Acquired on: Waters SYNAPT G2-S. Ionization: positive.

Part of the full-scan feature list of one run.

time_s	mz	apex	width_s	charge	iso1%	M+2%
542	253.093	6.6e2	8	-	-	-
542	254.077	5.2e2	5	-	-	-
542	836.233	3.7e2	19	-	-	-
543	271.103	1.5e3	6	-	-	-
543	480.132	4.4e2	13	-	-	-
544	321.079	4.7e2	6	-	-	-
545	364.062	1.4e3	4	1	18	-
545	260.087	9.1e2	5	-	-	-
545	374.129	8.8e2	6	-	-	-
545	408.052	5.9e2	5	-	-	-
545	426.062	5.0e2	3	-	-	-
545	259.140	4.2e2	13	-	-	-
547	650.498	1.5e3	5	1	45	-
547	535.503	1.3e3	7	1	45	-
547	765.490	1.2e3	5	1	72	-
547	133.028	1.1e3	7	-	-	-
547	823.984	7.1e2	3	-	-	-
547	712.950	5.2e2	17	-	-	-
547	287.134	4.4e2	5	-	-	-
547	728.915	4.2e2	6	-	-	-
547	460.982	4.0e2	8	-	-	-
547	836.241	3.8e2	22	-	-	-
547	230.995	3.7e2	8	-	-	-
549	593.997	5.1e2	8	-	-	-
550	335.073	6.4e2	7	-	-	-
550	728.927	6.2e2	10	-	-	-
550	353.111	5.6e2	8	-	-	-
551	192.050	8.2e2	7	-	-	-
551	737.502	4.0e2	4	-	-	-
552	130.050	8.8e2	5	-	-	-
553	221.077	9.2e2	5	-	-	-
553	203.066	8.5e2	8	-	-	-
554	248.088	4.2e2	5	-	-	-
554	289.148	3.9e2	7	-	-	-
555	611.180	5.8e2	14	-	-	-
556	364.062	7.3e2	9	-	-	-
557	358.114	6.0e2	6	-	-	-
558	298.096	1.2e3	12	1	20	-
558	268.299	9.7e2	63	-	-	-
558	260.086	9.3e2	5	-	-	-
558	136.062	9.3e2	8	-	-	-
558	138.055	7.9e2	24	-	-	-
558	332.145	7.7e2	3	-	-	-
559	255.133	1.3e3	11	-	-	-
559	237.161	4.3e2	7	-	-	-
559	688.198	3.8e2	38	-	-	-
559	252.170	3.8e2	12	-	-	-
562	124.086	8.0e2	7	-	-	-
562	287.134	7.7e2	5	-	-	-
562	263.079	4.8e2	9	-	-	-
562	204.086	3.8e2	31	-	-	-
563	180.101	9.7e2	8	-	-	-
563	236.148	9.6e2	17	-	-	-
563	247.105	5.9e2	7	-	-	-
563	237.158	3.9e2	13	-	-	-
564	223.074	1.3e3	7	1	14	-
564	134.027	1.0e3	10	-	-	-
564	112.050	7.6e2	5	-	-	-
564	527.156	3.7e2	4	-	-	-
566	156.065	8.0e2	32	-	-	-
566	835.243	6.7e2	26	-	-	-
566	275.160	4.8e2	13	-	-	-
567	247.140	1.8e3	9	1	17	-
567	180.088	1.2e3	6	-	-	-
567	672.193	6.0e2	6	1	40	-
567	308.097	3.9e2	8	-	-	-
568	428.175	1.1e3	9	-	-	-
568	358.111	1.1e3	7	-	-	-
568	243.043	9.4e2	6	-	-	-
568	761.217	9.4e2	52	-	-	-
568	289.049	5.8e2	7	-	-	-
568	410.166	5.7e2	7	1	30	-
568	307.059	5.0e2	6	-	-	-
568	250.037	4.1e2	9	-	-	-
569	182.082	9.6e2	5	-	-	-
569	410.163	6.4e2	6	1	26	-
569	687.191	4.4e2	3	-	-	-
569	212.056	3.8e2	5	-	-	-
570	273.144	7.3e2	11	-	-	-
571	348.140	1.6e3	4	1	20	-
571	210.112	1.2e3	15	1	19	-
571	292.157	5.4e2	19	-	-	-
574	249.144	7.9e2	9	-	-	-
574	401.120	6.0e2	18	-	-	-
574	238.154	4.4e2	15	-	-	-
575	124.087	1.0e3	14	-	-	-
575	267.134	8.6e2	29	-	-	-
575	331.150	4.9e2	4	-	-	-
575	280.190	4.2e2	9	-	-	-
575	573.193	3.8e2	12	-	-	-
577	526.125	1.3e3	5	-	-	-
577	284.331	1.2e3	51	-	-	-
577	290.086	1.1e3	6	-	-	-
577	170.092	1.0e3	10	-	-	-
577	180.088	9.3e2	5	-	-	-
577	308.097	7.3e2	6	-	-	-
577	688.166	7.1e2	6	1	28	24
577	152.057	7.0e2	8	-	-	-
577	251.159	6.9e2	6	-	-	-
577	470.149	4.8e2	4	-	-	-
578	685.202	1.8e3	31	-	-	-
578	189.135	1.2e3	11	-	-	-
578	315.083	9.3e2	16	-	-	-
578	299.109	9.1e2	16	-	-	-
578	672.193	7.3e2	5	-	-	-
578	355.066	4.1e2	16	-	-	-
578	137.046	4.0e2	5	-	-	-
578	284.027	4.0e2	5	-	-	-
579	238.038	6.1e2	7	-	-	-
579	283.140	5.5e2	6	-	-	-
579	819.283	4.3e2	5	-	-	-
579	206.156	4.0e2	12	-	-	-
579	307.060	3.7e2	7	-	-	-
580	289.048	4.9e2	11	-	-	-
581	341.046	9.1e2	6	-	-	-
581	761.223	9.1e2	13	-	-	-
581	381.147	4.4e2	15	-	-	-
582	834.237	1.7e3	27	-	-	-
582	534.097	8.9e2	7	-	-	-
582	289.150	8.1e2	16	-	-	-
582	270.009	6.6e2	8	-	-	-
582	459.469	5.7e2	8	-	-	-
582	762.208	4.2e2	20	-	-	-
582	305.145	3.9e2	7	-	-	-
582	146.081	3.9e2	9	-	-	-
584	507.060	9.5e2	6	-	-	-
584	335.156	6.0e2	11	-	-	-
584	256.118	5.7e2	23	-	-	-
584	314.035	4.7e2	6	-	-	-
584	548.108	4.6e2	4	-	-	-
585	186.022	1.5e3	13	-	-	-
585	250.037	1.0e3	15	-	-	-
585	491.086	7.8e2	5	-	-	-
585	394.073	6.0e2	5	-	-	-
585	212.092	4.3e2	5	-	-	-
586	199.107	8.7e2	8	-	-	-
586	206.045	7.8e2	19	-	-	-
586	283.129	6.4e2	22	-	-	-
586	335.153	5.9e2	6	-	-	-
586	245.113	5.7e2	7	-	-	-
586	576.757	5.3e2	9	2	67	-
586	724.332	4.5e2	14	-	-	-
586	310.139	4.4e2	11	-	-	-
586	546.210	3.9e2	10	-	-	-
587	236.149	1.1e3	45	-	-	-
587	687.200	8.0e2	24	-	-	-
587	284.122	4.4e2	10	-	-	-
588	240.268	1.4e3	173	-	-	-
588	280.964	1.3e3	12	-	-	-
588	255.105	6.5e2	19	-	-	-
588	416.859	5.2e2	7	-	-	-
588	302.945	3.9e2	7	-	-	-
589	238.037	1.4e3	4	-	-	-
589	341.047	1.3e3	5	-	-	-
589	316.907	9.8e2	16	-	-	-
589	534.097	9.0e2	4	-	-	-
589	158.951	5.4e2	14	-	-	-
589	221.010	4.3e2	6	-	-	-
589	638.298	3.7e2	18	-	-	-
590	208.169	5.3e2	41	-	-	-
590	277.148	4.2e2	13	-	-	-
590	616.255	4.1e2	8	-	-	-
590	278.086	3.7e2	8	-	-	-
591	835.237	9.2e2	14	-	-	-
592	126.055	1.5e3	45	-	-	-
592	491.086	8.9e2	5	-	-	-
592	762.219	5.8e2	39	-	-	-
592	204.032	4.6e2	9	-	-	-
592	264.052	4.1e2	17	-	-	-
593	507.062	9.4e2	4	-	-	-
593	156.065	8.9e2	15	-	-	-
593	296.097	8.2e2	16	-	-	-
593	394.072	7.1e2	5	-	-	-
593	142.086	4.9e2	6	-	-	-
593	253.154	4.9e2	19	-	-	-
593	290.134	4.0e2	5	-	-	-
594	313.139	6.2e2	11	-	-	-
594	227.100	4.1e2	7	-	-	-
594	325.114	3.7e2	12	-	-	-
595	315.083	6.4e2	6	-	-	-
595	611.188	4.9e2	10	-	-	-
595	182.987	4.4e2	14	-	-	-
595	388.393	4.0e2	22	1	36	-
595	487.160	3.8e2	11	-	-	-
595	223.144	3.7e2	16	-	-	-
596	116.071	8.5e2	12	-	-	-
596	191.102	5.1e2	10	-	-	-
596	123.055	4.3e2	6	-	-	-
596	810.372	3.7e2	23	1	64	-
597	218.931	6.6e2	17	-	-	-
597	724.337	4.3e2	16	-	-	-
599	184.073	1.2e3	9	-	-	-
599	156.066	8.5e2	6	-	-	-
599	170.081	5.5e2	22	-	-	-
600	350.934	6.2e2	9	-	-	-
601	291.129	1.7e3	7	1	13	-
601	389.114	1.0e3	9	-	-	-
601	230.991	7.9e2	6	-	-	-
601	158.093	7.0e2	10	-	-	-
602	520.982	1.1e3	5	-	-	-
602	136.931	6.7e2	8	-	-	-
602	124.991	6.4e2	8	-	-	-
602	640.930	5.5e2	5	-	-	-
602	434.923	5.5e2	10	-	-	-
602	201.956	4.7e2	8	-	-	-
603	186.991	1.3e3	6	-	-	-
603	328.958	1.2e3	7	-	-	-
603	734.980	1.1e3	6	1	41	-
603	426.003	9.1e2	5	-	-	-
603	427.001	7.0e2	4	-	-	-
603	291.001	6.4e2	5	-	-	-
603	393.981	6.4e2	5	-	-	-
603	514.535	6.3e2	5	-	-	-
603	816.981	5.6e2	8	-	-	-
604	829.031	1.4e3	5	1	30	-
604	542.952	1.2e3	9	1	34	-
604	534.000	8.1e2	13	-	-	-
604	681.995	7.2e2	3	-	-	-
604	756.952	7.1e2	18	1	63	-
604	433.928	5.9e2	7	-	-	-
604	460.955	5.0e2	5	-	-	-
604	599.055	4.3e2	14	-	-	-
605	327.019	1.6e3	17	-	-	-
605	410.032	1.4e3	18	-	-	-
605	624.953	1.4e3	9	1	29	-
605	167.032	1.3e3	5	-	-	-
605	720.004	1.3e3	18	-	-	-
605	273.045	1.1e3	15	-	-	-
605	114.066	7.5e2	20	-	-	-
605	634.473	5.6e2	18	2	91	-
605	575.001	4.9e2	10	-	-	-
605	574.000	4.4e2	16	-	-	-
606	206.990	9.1e2	31	-	-	-
606	840.951	4.9e2	9	-	-	-
606	167.020	3.7e2	4	-	-	-
607	357.027	1.2e3	11	-	-	-
607	168.051	8.5e2	21	-	-	-
607	138.964	6.9e2	31	-	-	-
607	838.951	6.6e2	12	-	-	-
607	214.038	6.4e2	21	-	-	-
607	260.172	5.9e2	20	-	-	-
607	646.920	5.1e2	17	-	-	-
607	211.021	4.0e2	8	-	-	-
608	334.950	1.5e3	26	-	-	-
608	250.980	1.4e3	32	-	-	-
608	171.027	1.3e3	20	-	-	-
608	182.999	9.6e2	17	-	-	-
608	208.971	6.9e2	8	-	-	-
608	392.020	6.3e2	18	-	-	-
608	170.048	6.2e2	14	-	-	-
608	102.009	5.3e2	22	-	-	-
608	110.015	5.0e2	19	-	-	-
608	452.978	4.8e2	19	-	-	-
608	329.990	4.5e2	17	-	-	-
609	196.028	1.3e3	20	-	-	-
609	450.980	1.2e3	18	-	-	-
609	548.945	1.2e3	22	-	-	-
609	144.032	1.0e3	24	-	-	-
609	747.499	8.4e2	6	2	69	-
609	226.010	8.1e2	11	-	-	-
609	227.008	7.6e2	15	-	-	-
609	762.944	6.6e2	14	-	-	-
609	145.028	6.5e2	9	-	-	-
609	177.998	6.2e2	19	-	-	-
609	265.019	6.2e2	11	-	-	-
609	336.948	5.9e2	12	-	-	-
609	763.946	5.8e2	14	-	-	-
609	595.970	5.4e2	10	2	112	-
609	347.031	5.4e2	15	-	-	-
609	122.045	5.1e2	16	-	-	-
609	764.944	5.1e2	13	-	-	-
609	140.003	4.8e2	18	-	-	-
609	662.971	4.7e2	8	-	-	-
609	633.973	4.6e2	17	-	-	-
609	789.495	4.3e2	12	-	-	-
609	211.011	4.1e2	9	-	-	-
609	338.021	4.0e2	6	-	-	-
609	151.024	3.9e2	13	-	-	-
610	140.056	1.7e3	21	-	-	-
610	192.014	1.6e3	21	-	-	-
610	125.008	1.6e3	19	-	-	-
610	440.987	1.6e3	7	2	55	-
610	490.027	1.5e3	13	-	-	-
610	432.996	1.5e3	13	-	-	-
610	692.483	1.5e3	10	2	98	-
610	419.014	1.5e3	8	2	35	-
610	450.971	1.5e3	13	-	-	-
610	295.014	1.4e3	15	-	-	-
610	215.004	1.3e3	14	-	-	-
610	439.984	1.3e3	8	2	83	-
610	750.493	1.2e3	7	2	127	-
610	153.003	1.2e3	20	-	-	-
610	446.978	1.2e3	12	-	-	-
610	332.986	1.1e3	10	2	66	-
610	168.033	1.0e3	21	-	-	-
610	234.994	9.6e2	11	-	-	-
610	650.986	9.5e2	8	2	91	-
610	543.984	9.4e2	7	2	71	-
610	691.981	9.2e2	10	2	85	-
610	846.005	8.7e2	6	2	98	-
610	682.497	8.6e2	7	2	77	-
610	366.997	8.5e2	6	-	-	-
610	225.988	8.3e2	8	2	46	-
610	478.987	8.1e2	13	2	52	-
610	251.025	7.9e2	10	-	-	-
610	640.999	7.9e2	11	-	-	-
610	640.001	7.6e2	9	2	69	-
610	596.970	7.6e2	14	2	75	-
610	749.992	7.6e2	5	-	-	-
610	835.520	7.5e2	8	-	-	-
610	724.987	7.0e2	12	-	-	-
610	303.020	7.0e2	9	-	-	-
610	546.981	6.9e2	8	-	-	-
610	653.982	6.9e2	11	2	117	-
610	341.003	6.6e2	15	-	-	-
610	550.944	6.5e2	20	-	-	-
610	437.983	6.4e2	10	-	-	-
610	725.986	6.2e2	8	1	72	-
610	103.006	6.0e2	19	-	-	-
610	221.029	5.8e2	15	-	-	-
610	700.473	5.7e2	8	2	68	-
610	468.953	5.6e2	27	-	-	-
610	807.971	5.2e2	6	1	69	-
610	787.998	5.1e2	9	-	-	-
610	197.029	5.1e2	10	-	-	-
610	226.988	5.0e2	5	-	-	-
610	746.997	5.0e2	8	-	-	-
610	439.006	4.9e2	12	-	-	-
610	452.964	4.8e2	10	-	-	-
610	212.023	4.8e2	14	-	-	-
610	681.059	4.5e2	13	-	-	-
611	739.008	1.8e3	7	2	137	-
611	257.015	1.8e3	19	1	21	-
611	339.004	1.7e3	13	-	-	-
611	167.036	1.6e3	16	-	-	-
611	274.041	1.6e3	20	-	-	-
611	847.006	1.6e3	5	2	67	-
611	445.982	1.5e3	19	-	-	-
611	436.987	1.5e3	7	2	58	-
611	185.041	1.3e3	20	-	-	-
611	196.993	1.3e3	17	-	-	-
611	654.979	1.3e3	7	2	74	-
611	721.001	1.3e3	15	-	-	-
611	170.035	1.3e3	21	-	-	-
611	585.985	1.3e3	9	2	74	-
611	680.998	1.2e3	8	2	74	-
611	728.021	1.2e3	8	2	97	-
611	788.993	1.1e3	8	1	39	-
611	212.041	1.0e3	23	-	-	-
611	584.984	1.0e3	9	2	102	-
611	547.981	9.9e2	7	2	86	-
611	533.000	9.8e2	5	-	-	-
611	333.985	9.7e2	8	1	33	-
611	703.024	9.5e2	8	1	67	55
611	140.988	9.5e2	18	-	-	-
611	141.051	9.0e2	17	-	-	-
611	848.507	9.0e2	4	-	-	-
611	489.972	8.7e2	8	2	48	-
611	477.987	8.6e2	16	2	76	-
611	549.946	8.5e2	18	-	-	-
611	547.482	8.3e2	3	-	-	-
611	240.042	7.3e2	16	-	-	-
611	652.981	7.2e2	15	-	-	-
611	340.006	7.1e2	10	-	-	-
611	595.061	6.0e2	10	-	-	-
611	703.969	6.0e2	8	2	79	-
611	238.019	6.0e2	15	-	-	-
611	296.015	5.9e2	15	-	-	-
611	489.473	5.9e2	9	-	-	-
611	488.971	5.8e2	10	-	-	-
611	241.039	5.7e2	13	-	-	-
611	101.020	5.6e2	24	-	-	-
611	177.021	5.4e2	13	-	-	-
611	240.987	5.4e2	23	-	-	-
611	209.014	5.4e2	8	-	-	-
611	487.064	5.4e2	9	-	-	-
611	165.051	5.0e2	19	-	-	-
611	664.968	5.0e2	11	-	-	-
611	149.026	4.8e2	25	-	-	-
611	584.077	4.2e2	12	-	-	-
611	111.011	4.1e2	21	-	-	-
611	625.955	3.8e2	29	-	-	-
612	322.502	1.6e3	8	1	33	-
612	210.025	1.5e3	19	-	-	-
612	143.019	1.3e3	20	-	-	-
612	283.029	1.2e3	14	-	-	-
612	681.498	1.1e3	11	2	120	-
612	195.050	1.0e3	17	-	-	-
612	451.975	9.9e2	9	-	-	-
612	440.981	9.0e2	8	-	-	-
612	290.146	8.2e2	20	-	-	-
612	184.046	7.8e2	14	-	-	-
612	638.013	7.3e2	7	-	-	-
612	152.019	6.7e2	13	-	-	-
612	798.981	5.6e2	11	2	129	-
612	134.993	5.4e2	18	-	-	-
612	367.000	4.9e2	15	-	-	-
612	142.053	4.4e2	19	-	-	-
612	123.041	4.2e2	22	-	-	-
612	328.022	4.1e2	13	-	-	-
